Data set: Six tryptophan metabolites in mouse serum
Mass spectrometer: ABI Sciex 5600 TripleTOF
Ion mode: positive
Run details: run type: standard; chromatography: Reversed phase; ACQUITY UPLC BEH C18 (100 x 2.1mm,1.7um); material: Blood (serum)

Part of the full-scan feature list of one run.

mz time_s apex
140.9929 10 7.9e1
263.9002 13 1.2e2
121.0996 13 3.6e1
144.9600 13 3.4e1
259.8890 16 6.0e1
253.1776 16 4.5e1
250.1119 18 8.6e1
178.9142 18 8.2e1
215.1219 18 7.9e1
225.9121 18 7.8e1
94.9655 18 6.4e1
237.9405 18 4.9e1
293.8571 21 1.1e2
262.8591 23 1.4e2
398.7593 23 1.3e2
141.0709 23 9.5e1
295.8536 23 7.2e1
187.1079 23 5.7e1
183.0744 23 5.5e1
353.8359 23 5.3e1
259.8548 23 4.0e1
60.0445 23 3.5e1
400.7577 26 5.1e1
308.8661 26 3.8e1
206.1022 29 4.4e1
276.8945 31 6.0e1
113.9421 31 4.0e1
343.8423 34 6.0e1
301.0739 34 3.4e1
167.1062 36 3.8e1
121.0649 36 3.5e1
147.1127 36 3.0e1
174.9528 39 8.5e1
279.1581 39 7.6e1
245.0780 39 6.9e1
315.1777 39 6.3e1
353.8674 39 6.1e1
228.0835 39 5.9e1
373.0977 39 5.6e1
235.1684 39 5.1e1
